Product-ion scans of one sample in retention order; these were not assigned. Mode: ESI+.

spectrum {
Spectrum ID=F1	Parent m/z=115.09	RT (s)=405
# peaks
69.9223:12%
71.9331:6%
72.8948:9%
78.9043:2%
79.9329:47%
84.9024:6%
86.1150:2%
96.9543:100%
}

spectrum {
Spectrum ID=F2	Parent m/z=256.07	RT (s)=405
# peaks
87.9733:61%
102.0277:10%
130.0405:11%
148.0777:19%
149.9784:83%
161.9345:13%
164.0056:11%
180.0774:13%
181.9816:100%
195.9824:9%
222.0113:11%
223.0370:14%
237.1170:21%
238.0271:57%
}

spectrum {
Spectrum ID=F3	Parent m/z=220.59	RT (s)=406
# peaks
160.0343:5%
164.1576:4%
174.0560:7%
174.9945:12%
176.1944:5%
177.0474:8%
177.9344:11%
178.8470:6%
190.0985:6%
191.9987:8%
193.0339:7%
202.0089:44%
203.0228:100%
204.0455:5%
}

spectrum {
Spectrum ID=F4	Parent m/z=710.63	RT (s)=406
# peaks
352.0846:10%
499.9944:10%
596.8908:12%
604.2151:7%
611.1792:8%
630.3535:11%
648.3198:8%
664.5970:12%
665.3379:12%
666.1782:34%
667.2336:10%
674.9362:31%
692.0130:100%
693.0731:56%
}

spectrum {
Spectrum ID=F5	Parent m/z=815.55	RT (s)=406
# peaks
333.9714:12%
364.2742:16%
372.1606:12%
428.6644:14%
484.5894:37%
505.7896:15%
662.6436:14%
751.4084:18%
753.0958:17%
759.6992:15%
764.0592:12%
779.2427:18%
793.2107:28%
797.2437:100%
}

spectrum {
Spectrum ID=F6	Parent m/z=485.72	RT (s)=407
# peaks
372.1406:6%
423.0758:9%
424.1059:8%
440.0469:6%
441.1887:15%
442.1538:11%
449.0998:18%
450.0462:15%
451.0949:8%
457.3984:6%
467.0814:100%
468.0827:80%
468.9582:17%
476.0168:8%
}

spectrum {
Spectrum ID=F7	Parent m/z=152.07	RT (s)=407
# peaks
69.9013:8%
81.0994:3%
82.9170:30%
96.1137:6%
108.8746:3%
109.9572:100%
111.0296:20%
112.1525:4%
120.0334:3%
122.0583:5%
124.0808:46%
125.0865:4%
134.0331:48%
135.1158:19%
}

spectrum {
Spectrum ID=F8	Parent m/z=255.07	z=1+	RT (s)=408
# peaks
87.9604:100%
102.0073:15%
113.9892:10%
116.0155:14%
129.9716:43%
144.0217:8%
148.0342:56%
162.0511:50%
170.0084:37%
176.1195:8%
179.9504:45%
222.0831:10%
236.0573:24%
237.0451:8%
}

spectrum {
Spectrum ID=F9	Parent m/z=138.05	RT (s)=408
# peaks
68.9462:4%
72.0700:7%
82.0018:3%
92.9559:6%
95.1316:6%
95.9804:100%
97.0015:22%
98.0578:5%
108.0569:5%
110.1033:25%
111.0611:30%
120.0569:33%
121.0783:16%
135.9214:5%
}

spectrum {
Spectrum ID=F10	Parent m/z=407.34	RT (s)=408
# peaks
345.0883:10%
346.0961:8%
348.1421:6%
361.1340:11%
362.1136:6%
363.1053:17%
364.1394:8%
371.1587:9%
372.1231:7%
379.0910:7%
389.0634:100%
390.1269:42%
397.7177:6%
398.4475:4%
}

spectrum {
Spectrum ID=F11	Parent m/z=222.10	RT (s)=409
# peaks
87.9590:25%
98.0090:14%
101.9292:3%
105.0097:3%
115.9576:43%
129.9682:48%
144.0462:13%
146.9320:4%
148.0155:98%
158.0559:3%
161.9895:4%
179.9894:7%
203.1222:6%
204.0526:100%
}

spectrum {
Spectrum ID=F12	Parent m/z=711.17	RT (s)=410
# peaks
491.0341:6%
591.0875:11%
637.3936:11%
649.4308:23%
658.0452:6%
666.4679:12%
667.1935:23%
674.4528:8%
675.3667:11%
689.5918:8%
692.2096:23%
693.1352:100%
694.2022:27%
702.9070:9%
}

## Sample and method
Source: Ircinia campana
Instrument: 7T LTQ FT Ultra, Thermo Fisher Scientific
Sample: method: reverse phase LC, positive ESI, FT-ICR; setting: near-shore hard bottom reef; material: seawater dissolved organic matter extract; treatment: exhalent seawater
Dataset: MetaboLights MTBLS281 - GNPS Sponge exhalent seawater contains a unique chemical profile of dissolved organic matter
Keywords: Coral reef sea water
